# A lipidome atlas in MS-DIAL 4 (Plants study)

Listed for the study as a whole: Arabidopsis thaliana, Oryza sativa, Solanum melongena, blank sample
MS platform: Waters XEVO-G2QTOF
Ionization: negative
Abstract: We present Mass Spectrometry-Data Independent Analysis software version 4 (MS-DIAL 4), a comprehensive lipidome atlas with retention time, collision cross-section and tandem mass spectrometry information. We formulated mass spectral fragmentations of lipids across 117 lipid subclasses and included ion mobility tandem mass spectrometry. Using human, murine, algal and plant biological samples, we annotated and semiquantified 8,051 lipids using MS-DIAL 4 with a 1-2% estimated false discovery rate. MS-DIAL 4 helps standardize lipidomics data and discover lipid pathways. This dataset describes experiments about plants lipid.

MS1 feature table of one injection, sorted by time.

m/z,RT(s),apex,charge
195.8089,343,6.7e2,-
231.9332,343,4.3e2,-
829.6013,343,3.4e2,-
219.8429,343,2.6e2,-
856.6088,343,6.2e2,-
827.6239,343,6.2e2,1
898.6390,343,5.9e2,1
885.6430,343,5.4e2,-
669.4463,343,5.2e2,-
101.9315,343,3.6e2,-
969.6214,343,3.2e2,-
148.0515,343,2.8e2,-
833.5969,344,5.5e2,-
156.9813,344,4.2e2,-
833.6143,344,4.1e2,-
719.6067,344,3.3e2,-
102.9323,344,3.9e2,-
1121.7158,344,3.2e2,-
224.9006,344,2.9e2,-
122.0355,344,2.5e2,-
745.6251,344,2.5e2,-
101.9341,345,7.1e2,-
778.5899,345,4.5e2,-
856.6191,345,5.8e2,-
197.8104,345,5.3e2,-
898.6512,345,4.6e2,-
123.0564,345,4.2e2,-
195.8130,345,3.8e2,-
879.6649,345,2.8e2,-
892.6170,346,3.2e2,1
1056.7480,346,5.7e2,-
219.8392,346,3.8e2,-
200.8583,346,2.8e2,-
900.6649,346,3.6e2,-
984.7033,347,3.7e2,-
849.8570,348,3.8e2,-
693.4526,348,6.9e2,-
1295.1321,348,6.8e2,1
1051.7550,348,4.6e2,1
1041.7556,348,4.3e2,-
491.4071,348,3.0e2,-
603.5078,348,2.8e2,-
459.3991,349,6.1e2,-
586.2639,349,3.9e2,1
470.4294,350,5.4e2,-
144.8815,350,4.7e2,-
584.2640,350,4.4e2,-
148.0502,350,3.5e2,-
919.7305,350,3.1e2,-
954.7229,350,3.0e2,-
886.6565,350,3.7e2,-
1248.0695,350,2.9e2,-
982.7165,350,2.5e2,-
860.6327,351,5.4e2,-
136.0504,351,3.5e2,-
124.0542,351,3.2e2,-
1064.7324,351,2.7e2,-
861.6372,351,5.5e2,-
102.9335,351,2.9e2,-
832.6348,351,2.8e2,-
110.0319,352,2.8e2,-
913.6857,353,2.6e2,-
144.9248,353,4.2e2,-
1149.7507,353,4.0e2,-
150.0671,354,2.9e2,-
800.5404,354,2.6e2,-
1131.7146,355,6.3e2,-
831.6297,355,6.2e2,-
715.6159,355,4.8e2,1
860.6594,355,4.6e2,-
766.6786,355,6.6e2,-
796.6277,355,6.3e2,-
872.6368,355,5.9e2,-
781.5981,355,5.0e2,-
136.0525,355,4.2e2,-
670.4545,355,2.5e2,-
849.6255,356,6.6e2,-
682.6415,356,5.7e2,-
639.5449,356,5.2e2,-
112.9855,356,3.2e2,-
875.6273,356,3.1e2,-
122.0400,356,2.9e2,-
874.6476,356,5.1e2,-
672.4683,356,4.2e2,-
697.4899,357,2.8e2,-
875.6588,357,4.8e2,-
148.0543,357,3.5e2,-
187.9435,357,3.4e2,-
226.8970,357,3.1e2,-
895.6829,357,3.0e2,-
640.5451,357,3.3e2,-
909.6043,357,2.9e2,-
797.6326,357,2.6e2,-
219.8476,357,2.5e2,-
696.4662,358,5.3e2,-
255.8207,358,3.1e2,-
257.8197,358,3.0e2,-
670.4528,358,2.8e2,-
123.0573,358,4.3e2,-
900.6989,358,3.8e2,-
711.6220,358,3.5e2,-
156.9810,358,3.4e2,-
195.8122,358,3.3e2,-
137.0092,358,3.2e2,-
938.5471,358,5.0e2,-
890.6678,358,4.1e2,-
727.6210,358,3.9e2,-
106.0443,358,3.4e2,-
871.6180,359,7.1e2,-
1055.7300,359,5.1e2,1
201.9533,359,4.5e2,-
1063.7293,359,2.6e2,-
825.6198,359,5.0e2,-
825.6089,359,4.9e2,-
916.6995,359,4.7e2,-
136.0521,359,4.4e2,-
966.6800,359,2.5e2,-
693.4465,359,6.0e2,-
916.6829,359,4.1e2,-
856.6035,359,3.8e2,-
1095.7304,359,3.1e2,-
950.6700,359,2.7e2,-
951.6698,359,2.6e2,-
1055.7447,360,6.0e2,-
101.9319,360,5.3e2,-
195.8076,360,3.4e2,-
997.6374,360,3.4e2,-
935.6280,360,3.0e2,-
1013.6686,360,2.8e2,-
1012.6981,360,2.8e2,-
1125.7128,360,3.8e2,-
897.6781,360,3.3e2,-
926.6773,360,2.5e2,-
839.6342,361,4.2e2,-
107.0245,361,2.8e2,-
886.6899,361,4.9e2,-
998.6581,361,2.9e2,-
1081.7668,362,3.4e2,-
925.6105,362,3.0e2,-
142.8811,362,4.1e2,-
601.4950,362,3.7e2,-
894.6281,363,4.4e2,-
521.5071,363,3.6e2,-
197.8097,363,3.2e2,-
1090.7421,363,2.4e2,-
187.9411,363,4.5e2,-
148.0495,363,4.1e2,-
978.7505,364,6.8e2,-
1053.7655,364,5.8e2,-
924.6061,364,3.9e2,-
160.9753,364,2.7e2,-
1087.7372,364,3.4e2,-
245.9489,364,2.5e2,-
959.6174,365,3.2e2,-
144.8782,365,3.0e2,-
977.7375,365,6.1e2,-
1087.7594,365,3.7e2,1
839.6128,365,3.2e2,-
120.0579,365,2.7e2,-
517.4571,366,5.9e2,-
849.6287,366,5.7e2,-
696.4766,366,4.5e2,-
875.6498,366,3.6e2,-
137.0365,366,2.7e2,-
148.0507,367,4.1e2,-
1054.7595,367,3.9e2,-
780.6190,367,3.2e2,-
910.6181,367,3.0e2,-
983.7445,368,2.6e2,-
195.8103,368,4.4e2,-
517.4645,368,6.9e2,-
124.0523,368,5.0e2,-
144.8825,368,3.8e2,-
872.5630,368,3.5e2,-
197.8095,368,3.2e2,-
231.9357,368,2.8e2,-
842.6027,368,2.7e2,-
121.0405,368,2.5e2,-
886.6840,368,3.2e2,-
1133.7273,368,2.7e2,-
811.6366,369,3.7e2,-
110.0423,369,2.9e2,-
257.8231,369,2.4e2,-
766.6084,370,4.4e2,-
751.6668,370,5.3e2,-
872.6784,370,5.3e2,-
856.6263,370,3.2e2,-
1073.7298,370,2.9e2,-
1098.7443,370,2.6e2,-
670.4511,370,2.4e2,-
1197.8345,371,3.0e2,-
824.6401,371,2.8e2,-
1071.7368,372,6.4e2,-
1031.7534,372,5.8e2,-
124.0499,372,4.0e2,-
883.6765,373,4.2e2,-
150.0654,373,2.8e2,-
1066.7502,374,6.4e2,1
1040.7345,374,3.1e2,-
1066.7412,374,5.7e2,1
